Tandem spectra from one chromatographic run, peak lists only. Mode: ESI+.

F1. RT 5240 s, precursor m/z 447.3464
m/z 85.0274 ... 23%; 99.0305 ... 19%; 141.0194 ... 74%; 148.9201 ... 8%; 289.0810 ... 100%; 307.1653 ... 35%; 429.3719 ... 7%; 431.1537 ... 4%.

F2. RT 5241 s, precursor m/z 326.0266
m/z 86.0944 ... 5%; 151.0856 ... 5%; 155.0258 ... 5%; 163.0316 ... 9%; 170.1222 ... 8%; 195.1016 ... 4%; 215.0969 ... 5%; 230.0809 ... 8%; 240.2749 ... 10%; 241.1486 ... 8%; 244.0266 ... 4%; 246.9891 ... 5%; 251.0664 ... 5%; 261.2789 ... 8%; 263.2486 ... 7%; 265.9444 ... 100%; 267.0649 ... 31%; 268.2806 ... 16%; 280.2570 ... 12%; 284.1518 ... 17%; 290.2026 ... 11%; 291.2268 ... 17%; 308.2732 ... 87%; 309.3068 ... 43%.

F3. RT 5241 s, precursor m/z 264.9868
m/z 221.9927 ... 6%; 222.9768 ... 100%; 223.9781 ... 78%; 224.9789 ... 26%; 247.2421 ... 10%; 264.9869 ... 79%.

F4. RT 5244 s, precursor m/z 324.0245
m/z 95.0947 ... 5%; 96.1119 ... 6%; 127.0210 ... 4%; 153.1007 ... 8%; 179.0216 ... 11%; 179.9524 ... 7%; 181.0244 ... 9%; 223.1052 ... 6%; 226.2380 ... 5%; 235.1062 ... 9%; 236.1735 ... 22%; 237.1020 ... 6%; 238.9868 ... 10%; 242.0503 ... 10%; 243.1932 ... 9%; 246.2514 ... 10%; 250.1356 ... 11%; 252.1801 ... 8%; 252.8566 ... 4%; 262.1146 ... 12%; 263.2380 ... 10%; 264.1238 ... 100%; 265.0777 ... 41%; 266.1499 ... 12%; 267.1534 ... 13%; 268.2416 ... 6%; 280.1775 ... 16%; 287.2052 ... 6%; 288.2610 ... 14%; 289.1773 ... 8%; 293.2788 ... 5%; 305.2325 ... 70%; 306.2564 ... 93%; 307.2847 ... 25%.

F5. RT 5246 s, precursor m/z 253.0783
m/z 138.1385 ... 4%; 151.0659 ... 6%; 168.9219 ... 15%; 193.0619 ... 69%; 195.0173 ... 15%; 196.0096 ... 6%; 207.1949 ... 7%; 210.9222 ... 100%; 225.1902 ... 6%; 235.1077 ... 63%; 236.2357 ... 9%.

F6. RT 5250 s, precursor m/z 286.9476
m/z 104.9921 ... 100%; 177.0679 ... 31%; 205.0449 ... 5%; 224.9666 ... 4%.

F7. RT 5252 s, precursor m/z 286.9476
m/z 104.8905 ... 53%; 119.1395 ... 11%; 124.0558 ... 6%; 137.0331 ... 4%; 171.1744 ... 6%; 177.1745 ... 12%; 184.1779 ... 5%; 189.2247 ... 7%; 197.1124 ... 5%; 205.0703 ... 31%; 209.2276 ... 7%; 213.2720 ... 6%; 224.0959 ... 9%; 225.0714 ... 11%; 227.2182 ... 24%; 229.1774 ... 11%; 241.1331 ... 4%; 243.0643 ... 12%; 245.0933 ... 30%; 247.1516 ... 5%; 251.9980 ... 11%; 259.1929 ... 20%; 269.1162 ... 100%; 270.1408 ... 20%; 278.7763 ... 6%.

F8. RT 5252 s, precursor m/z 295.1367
m/z 123.0799 ... 41%; 138.0001 ... 72%; 139.1090 ... 29%; 149.1330 ... 57%; 166.1458 ... 31%; 178.9739 ... 46%; 179.0271 ... 100%; 180.9162 ... 46%; 187.8177 ... 29%; 207.0993 ... 99%; 213.0122 ... 39%; 221.8706 ... 30%; 222.9752 ... 32%; 244.7634 ... 33%; 277.1376 ... 55%; 277.2082 ... 74%.

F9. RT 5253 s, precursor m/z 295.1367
m/z 95.0776 ... 6%; 99.0874 ... 9%; 123.1215 ... 11%; 137.0429 ... 5%; 181.1179 ... 6%; 189.0396 ... 5%; 193.1233 ... 4%; 207.1510 ... 8%; 217.2021 ... 4%; 221.1383 ... 7%; 235.1600 ... 14%; 237.1981 ... 15%; 239.1377 ... 4%; 252.2265 ... 6%; 259.3202 ... 8%; 277.2284 ... 100%; 278.2098 ... 10%.

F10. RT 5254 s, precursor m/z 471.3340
m/z 195.0499 ... 7%; 197.0594 ... 6%; 219.0143 ... 9%; 259.0960 ... 9%; 270.3214 ... 14%; 271.3266 ... 7%; 277.1715 ... 10%; 283.1336 ... 9%; 287.2542 ... 9%; 309.2003 ... 6%; 313.3656 ... 7%; 329.2925 ... 10%; 331.2447 ... 8%; 339.2365 ... 7%; 353.3574 ... 7%; 357.2091 ... 6%; 360.2222 ... 10%; 367.0086 ... 10%; 383.2442 ... 23%; 386.1945 ... 32%; 387.3569 ... 12%; 389.2034 ... 9%; 390.0802 ... 12%; 397.3863 ... 18%; 409.4816 ... 6%; 411.2904 ... 48%; 413.3263 ... 28%; 414.0165 ... 6%; 426.4038 ... 18%; 427.2816 ... 14%; 435.0821 ... 7%; 453.4612 ... 100%; 454.4535 ... 33%; 457.9567 ... 7%; 462.2792 ... 25%; 462.8965 ... 22%.

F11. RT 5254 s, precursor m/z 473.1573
m/z 105.9055 ... 5%; 139.0741 ... 5%; 162.8238 ... 5%; 181.0844 ... 7%; 190.0445 ... 6%; 195.0360 ... 44%; 197.9753 ... 6%; 237.0831 ... 28%; 360.8271 ... 6%; 361.1559 ... 27%; 417.2185 ... 100%; 431.5210 ... 5%; 439.7136 ... 6%; 454.2856 ... 5%.

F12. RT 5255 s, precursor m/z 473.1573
m/z 195.0215 ... 5%; 209.1153 ... 5%; 237.0730 ... 80%; 255.2341 ... 4%; 311.2949 ... 6%; 325.2090 ... 4%; 328.2055 ... 4%; 331.1329 ... 4%; 385.3623 ... 10%; 388.1614 ... 7%; 391.2023 ... 15%; 413.3670 ... 16%; 415.3847 ... 6%; 417.2500 ... 100%; 428.9495 ... 5%; 455.4325 ... 29%; 456.4309 ... 11%; 465.1408 ... 7%.

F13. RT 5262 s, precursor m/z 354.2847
m/z 103.0061 ... 100%; 175.1059 ... 70%; 267.1020 ... 12%; 285.0946 ... 4%; 294.2224 ... 4%; 296.2247 ... 6%; 336.2607 ... 22%; 337.2979 ... 30%.

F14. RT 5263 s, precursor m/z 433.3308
m/z 98.9838 ... 100%; 104.9920 ... 19%; 149.0234 ... 35%; 186.9955 ... 29%; 208.9537 ... 14%; 210.9502 ... 21%; 238.9997 ... 9%; 415.3602 ... 4%.

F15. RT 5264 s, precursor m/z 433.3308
m/z 85.0859 ... 43%; 99.0610 ... 19%; 127.0411 ... 61%; 141.0352 ... 40%; 149.0671 ... 22%; 161.0248 ... 5%; 179.1175 ... 7%; 187.0674 ... 5%; 208.9773 ... 8%; 239.0582 ... 8%; 251.1220 ... 6%; 269.0064 ... 93%; 275.1444 ... 60%; 289.2468 ... 65%; 291.1895 ... 6%; 293.1869 ... 47%; 307.2484 ... 21%; 317.0958 ... 14%; 319.0705 ... 14%; 320.8966 ... 84%; 322.9753 ... 43%; 325.1901 ... 6%; 345.0781 ... 6%; 348.1720 ... 9%; 349.1228 ... 8%; 351.0482 ... 9%; 352.2250 ... 5%; 371.3297 ... 7%; 373.2784 ... 31%; 375.0625 ... 25%; 387.3737 ... 9%; 389.3528 ... 11%; 397.3457 ... 19%; 405.4796 ... 8%; 415.4198 ... 100%; 416.2921 ... 47%.

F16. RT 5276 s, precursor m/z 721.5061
m/z 184.0942 ... 51%; 185.0381 ... 10%; 388.4025 ... 7%; 397.2580 ... 8%; 408.4460 ... 10%; 437.2651 ... 23%; 439.2281 ... 11%; 465.1589 ... 11%; 478.4284 ... 9%; 494.4222 ... 13%; 515.3798 ... 13%; 523.5858 ... 13%; 580.6937 ... 13%; 581.6959 ... 11%; 591.4824 ... 25%; 597.8070 ... 12%; 611.7126 ... 13%; 615.4979 ... 11%; 617.3276 ... 10%; 619.6138 ... 17%; 621.4958 ... 10%; 632.6984 ... 11%; 636.1434 ... 34%; 637.3785 ... 13%; 659.7102 ... 11%; 660.7166 ... 9%; 661.6351 ... 61%; 663.5049 ... 16%; 677.7150 ... 28%; 680.7843 ... 10%; 683.7770 ... 22%; 685.7812 ... 33%; 692.4373 ... 9%; 702.8009 ... 24%; 703.6850 ... 100%; 704.7473 ... 45%.

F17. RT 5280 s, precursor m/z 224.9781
m/z 111.0107 ... 4%; 119.0809 ... 4%; 123.1031 ... 7%; 125.1342 ... 5%; 141.1587 ... 11%; 142.1131 ... 4%; 165.1893 ... 9%; 168.1621 ... 11%; 169.1982 ... 8%; 179.1322 ... 14%; 182.1979 ... 14%; 183.1264 ... 15%; 189.0881 ... 5%; 193.2073 ... 5%; 197.1547 ... 11%; 207.1570 ... 100%; 208.1314 ... 10%.

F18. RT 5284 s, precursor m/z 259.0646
m/z 123.0454 ... 14%; 128.9253 ... 12%; 134.8965 ... 5%; 139.0383 ... 6%; 145.0699 ... 7%; 153.0685 ... 13%; 156.1761 ... 5%; 157.1042 ... 12%; 163.1243 ... 7%; 169.0039 ... 6%; 175.1625 ... 15%; 177.0328 ... 19%; 183.0176 ... 10%; 185.1865 ... 10%; 195.0061 ... 15%; 197.0853 ... 7%; 198.1949 ... 19%; 199.1099 ... 29%; 200.0172 ... 10%; 201.1403 ... 13%; 202.2529 ... 8%; 214.1888 ... 5%; 215.1862 ... 22%; 216.9917 ... 91%; 227.1440 ... 9%; 241.1992 ... 100%; 242.2159 ... 32%.

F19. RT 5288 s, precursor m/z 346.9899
m/z 133.9962 ... 5%; 138.1510 ... 6%; 141.0757 ... 6%; 151.0357 ... 8%; 156.1884 ... 5%; 163.1696 ... 8%; 171.1697 ... 12%; 187.1584 ... 5%; 195.0850 ... 5%; 197.0839 ... 5%; 205.2640 ... 12%; 235.0129 ... 5%; 241.1725 ... 8%; 251.2102 ... 6%; 262.0295 ... 4%; 265.1695 ... 12%; 273.2664 ... 4%; 279.1087 ... 6%; 283.2940 ... 5%; 284.3147 ... 6%; 287.1537 ... 15%; 289.2108 ... 32%; 291.1436 ... 5%; 305.1591 ... 31%; 311.2609 ... 5%; 319.3395 ... 15%; 328.1257 ... 5%; 329.3379 ... 100%; 330.1685 ... 23%.

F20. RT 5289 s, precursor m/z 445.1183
m/z 139.0589 ... 4%; 195.1267 ... 5%; 341.0827 ... 6%; 363.1593 ... 5%; 371.2869 ... 5%; 385.3364 ... 17%; 387.1587 ... 7%; 427.3377 ... 32%; 429.0592 ... 100%; 436.8656 ... 16%; 437.4992 ... 8%.

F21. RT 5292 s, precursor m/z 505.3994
m/z 268.9636 ... 6%; 313.2679 ... 7%; 341.1681 ... 7%; 349.3588 ... 8%; 365.2157 ... 5%; 391.4158 ... 9%; 405.2487 ... 5%; 420.3903 ... 8%; 421.1507 ... 9%; 423.1930 ... 5%; 431.5010 ... 9%; 444.7827 ... 9%; 445.4635 ... 17%; 447.3462 ... 10%; 459.7436 ... 8%; 463.3979 ... 5%; 466.8589 ... 7%; 469.5714 ... 4%; 477.5323 ... 4%; 487.4207 ... 100%; 488.4577 ... 31%; 497.0927 ... 72%.

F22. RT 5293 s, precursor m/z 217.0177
m/z 59.0780 ... 6%; 109.0031 ... 4%; 111.0372 ... 23%; 129.9279 ... 5%; 137.0032 ... 5%; 155.0357 ... 37%; 157.1095 ... 100%; 157.9306 ... 7%; 159.0306 ... 23%; 161.1082 ... 14%; 171.0140 ... 5%; 173.0676 ... 75%; 174.9027 ... 16%; 180.9003 ... 10%; 189.0141 ... 26%; 199.1023 ... 72%; 200.0437 ... 12%.

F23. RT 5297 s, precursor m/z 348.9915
m/z 123.1095 ... 5%; 151.0397 ... 4%; 161.1379 ... 4%; 177.1746 ... 6%; 187.0352 ... 5%; 191.1374 ... 12%; 195.1091 ... 16%; 197.1678 ... 5%; 221.2034 ... 6%; 223.1757 ... 5%; 235.1545 ... 4%; 261.2583 ... 11%; 263.1908 ... 5%; 264.2988 ... 6%; 265.1951 ... 5%; 267.1111 ... 24%; 273.2184 ... 5%; 275.2823 ... 6%; 281.1807 ... 4%; 289.2036 ... 26%; 291.2359 ... 10%; 303.3118 ... 9%; 305.0933 ... 7%; 307.1800 ... 22%; 331.3510 ... 100%.

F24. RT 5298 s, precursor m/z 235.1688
m/z 147.1335 ... 5%; 161.0597 ... 6%; 165.0577 ... 5%; 175.1070 ... 5%; 176.0630 ... 8%; 179.1256 ... 13%; 189.1488 ... 6%; 190.9406 ... 6%; 192.9783 ... 100%; 193.9586 ... 7%; 217.1924 ... 49%; 218.0618 ... 8%.

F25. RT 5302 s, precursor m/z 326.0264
m/z 100.1329 ... 4%; 153.0495 ... 10%; 155.0071 ... 4%; 164.0648 ... 6%; 179.1023 ... 6%; 183.1595 ... 8%; 193.1488 ... 12%; 197.0940 ... 4%; 206.1954 ... 5%; 209.1653 ... 4%; 209.9812 ... 7%; 212.1974 ... 5%; 222.2819 ... 4%; 227.1418 ... 7%; 230.1796 ... 5%; 241.0702 ... 11%; 243.9968 ... 5%; 255.2939 ... 7%; 262.2502 ... 11%; 265.1053 ... 5%; 266.1132 ... 100%; 267.0326 ... 56%; 280.2225 ... 11%; 284.2389 ... 14%; 289.2028 ... 8%; 291.3303 ... 8%; 298.2224 ... 4%; 307.2737 ... 23%; 308.2451 ... 98%; 309.2540 ... 33%.

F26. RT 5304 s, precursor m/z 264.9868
m/z 221.9922 ... 6%; 222.9767 ... 100%; 223.9780 ... 79%; 224.9789 ... 26%; 247.2423 ... 11%; 264.9867 ... 84%.

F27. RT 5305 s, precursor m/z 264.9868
m/z 95.0451 ... 6%; 97.1020 ... 5%; 109.0943 ... 7%; 111.1176 ... 7%; 121.0719 ... 8%; 123.1093 ... 9%; 135.1065 ... 7%; 149.1249 ... 16%; 151.1063 ... 8%; 165.1840 ... 7%; 177.1494 ... 10%; 181.1156 ... 6%; 205.1515 ... 8%; 219.2254 ... 9%; 229.1432 ... 5%; 237.2547 ... 5%; 247.1781 ... 100%; 247.8919 ... 6%.

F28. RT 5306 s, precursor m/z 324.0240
m/z 97.0666 ... 8%; 139.0746 ... 6%; 169.1987 ... 5%; 175.0785 ... 6%; 179.1897 ... 13%; 180.1557 ... 5%; 181.0318 ... 5%; 182.0936 ... 4%; 185.0966 ... 7%; 187.0272 ... 6%; 191.1469 ... 5%; 205.1587 ... 8%; 213.1281 ... 6%; 218.1930 ... 4%; 225.1740 ... 8%; 228.2588 ... 5%; 239.1107 ... 16%; 240.0866 ... 10%; 244.7341 ... 6%; 263.3046 ... 17%; 264.1546 ... 52%; 265.1575 ... 45%; 266.2480 ... 14%; 280.1954 ... 9%; 281.1933 ... 6%; 282.3374 ... 15%; 296.2247 ... 8%; 306.2580 ... 100%; 307.2956 ... 30%.

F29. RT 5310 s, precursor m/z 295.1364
m/z 110.9469 ... 27%; 137.9993 ... 57%; 147.8949 ... 32%; 162.0008 ... 33%; 178.9745 ... 56%; 179.0273 ... 100%; 193.2044 ... 39%; 207.0997 ... 80%; 208.9995 ... 38%; 237.0572 ... 38%; 248.9339 ... 34%; 250.1400 ... 34%; 267.0833 ... 31%; 277.1389 ... 55%; 277.2135 ... 55%.

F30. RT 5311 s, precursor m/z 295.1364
m/z 137.1188 ... 4%; 165.0759 ... 5%; 177.1490 ... 8%; 183.1712 ... 6%; 207.1290 ... 9%; 209.1683 ... 4%; 217.1420 ... 6%; 221.1742 ... 7%; 225.0934 ... 10%; 235.2265 ... 13%; 237.1494 ... 15%; 253.0666 ... 8%; 259.1167 ... 9%; 277.2156 ... 100%; 278.2078 ... 17%.

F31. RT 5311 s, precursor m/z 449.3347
m/z 110.9226 ... 35%; 133.9833 ... 36%; 149.0233 ... 100%; 150.0269 ... 76%; 150.9928 ... 49%; 235.7832 ... 34%; 239.9975 ... 43%; 333.2222 ... 37%.

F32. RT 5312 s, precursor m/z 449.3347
m/z 84.9760 ... 12%; 99.0580 ... 11%; 100.1111 ... 4%; 141.0690 ... 23%; 142.0447 ... 24%; 149.0634 ... 4%; 236.2173 ... 4%; 253.2513 ... 5%; 261.1380 ... 6%; 289.2484 ... 15%; 290.2909 ... 31%; 291.1730 ... 29%; 308.3051 ... 9%; 309.1885 ... 14%; 319.1670 ... 6%; 331.3210 ... 4%; 333.2296 ... 6%; 343.1772 ... 6%; 361.2122 ... 8%; 363.8497 ... 8%; 365.1040 ... 6%; 367.2685 ... 13%; 368.1147 ... 5%; 377.2646 ... 7%; 380.3911 ... 4%; 389.4327 ... 32%; 390.9670 ... 14%; 405.3968 ... 8%; 406.4520 ... 6%; 419.1331 ... 4%; 421.2622 ... 5%; 431.3932 ... 100%; 432.4529 ... 15%; 433.2950 ... 6%.

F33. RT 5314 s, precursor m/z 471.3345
m/z 149.1046 ... 11%; 179.1194 ... 15%; 195.1726 ... 16%; 239.1754 ... 14%; 267.1117 ... 23%; 271.2249 ... 26%; 283.1534 ... 15%; 287.1203 ... 17%; 297.1277 ... 19%; 303.0996 ... 11%; 313.3001 ... 11%; 323.2750 ... 12%; 325.2132 ... 23%; 329.1496 ... 26%; 330.2180 ... 38%; 331.2695 ... 44%; 339.1637 ... 32%; 341.2409 ... 33%; 361.2225 ... 12%; 364.9123 ... 17%; 367.2361 ... 22%; 369.2234 ... 12%; 383.3977 ... 28%; 385.4652 ... 25%; 389.0711 ... 42%; 389.9436 ... 14%; 397.3039 ... 12%; 408.0743 ... 16%; 410.3900 ... 19%; 411.2775 ... 64%; 412.3755 ... 21%; 413.3540 ... 41%; 429.3287 ... 34%; 435.5229 ... 15%; 453.2921 ... 100%; 454.2992 ... 71%.

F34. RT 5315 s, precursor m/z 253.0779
m/z 138.0513 ... 7%; 151.0205 ... 6%; 169.0315 ... 18%; 175.0637 ... 6%; 192.9941 ... 91%; 194.2232 ... 5%; 195.0478 ... 18%; 197.1579 ... 5%; 207.1107 ... 11%; 210.9925 ... 100%; 217.2685 ... 18%; 235.2164 ... 80%; 236.2231 ... 8%.

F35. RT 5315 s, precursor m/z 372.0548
m/z 104.9920 ... 5%; 228.9012 ... 100%; 314.0016 ... 4%; 315.0108 ... 31%.

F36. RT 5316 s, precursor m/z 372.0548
m/z 287.1261 ... 10%; 312.2740 ... 4%; 313.9746 ... 100%; 315.0539 ... 14%; 354.3069 ... 12%; 355.3340 ... 17%; 356.0858 ... 35%.

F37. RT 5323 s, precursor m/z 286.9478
m/z 97.0057 ... 4%; 104.9921 ... 100%; 124.9994 ... 5%; 160.9767 ... 6%; 177.0676 ... 68%; 205.0445 ... 8%; 269.2281 ... 4%.

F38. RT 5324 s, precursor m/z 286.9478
m/z 104.9272 ... 51%; 117.0922 ... 4%; 141.1329 ... 6%; 155.0260 ... 7%; 177.0162 ... 5%; 185.1895 ... 9%; 191.2025 ... 4%; 195.1050 ... 7%; 200.2224 ... 4%; 204.9266 ... 4%; 212.1726 ... 4%; 213.2698 ... 11%; 224.9532 ... 5%; 226.1594 ... 5%; 227.1377 ... 24%; 228.8318 ... 14%; 230.2828 ... 12%; 231.2502 ... 11%; 243.2532 ... 7%; 245.0339 ... 9%; 259.3086 ... 7%; 268.2494 ... 7%; 269.2024 ... 100%; 270.1931 ... 11%; 272.1126 ... 5%.

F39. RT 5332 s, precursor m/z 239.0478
m/z 123.0504 ... 6%; 133.1116 ... 8%; 151.0118 ... 5%; 165.1561 ... 5%; 178.9661 ... 100%; 181.0472 ... 5%; 182.1672 ... 11%; 193.0849 ... 8%; 195.0760 ... 9%; 196.0600 ... 18%; 197.0070 ... 47%; 221.1729 ... 77%.

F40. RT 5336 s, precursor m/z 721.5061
m/z 184.0292 ... 30%; 327.2635 ... 8%; 384.4330 ... 14%; 397.6838 ... 13%; 451.3926 ... 8%; 459.3544 ... 14%; 483.4426 ... 13%; 491.3131 ... 11%; 509.5131 ... 12%; 527.1625 ... 16%; 535.4603 ... 11%; 539.3461 ... 10%; 549.5010 ... 20%; 560.4387 ... 13%; 562.3478 ... 14%; 563.7516 ... 11%; 574.7646 ... 10%; 578.3602 ... 13%; 579.4426 ... 8%; 594.6279 ... 9%; 597.4509 ... 18%; 607.6392 ... 10%; 636.6837 ... 30%; 639.5117 ... 19%; 644.8719 ... 12%; 645.5388 ... 18%; 647.6503 ... 26%; 659.5629 ... 9%; 661.5830 ... 74%; 663.7336 ... 52%; 676.2234 ... 9%; 685.7708 ... 20%; 692.5422 ... 13%; 703.0021 ... 45%; 703.7977 ... 100%; 704.8292 ... 21%.

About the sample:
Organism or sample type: Homo sapiens
Instrument: LTQ Orbitrap Velos
Method: lipidomics, positive mode
Time: 12 hours
Material: Calu-3 2B4 cells
Treatment: MERS-CoV expressing RFP infection
Project: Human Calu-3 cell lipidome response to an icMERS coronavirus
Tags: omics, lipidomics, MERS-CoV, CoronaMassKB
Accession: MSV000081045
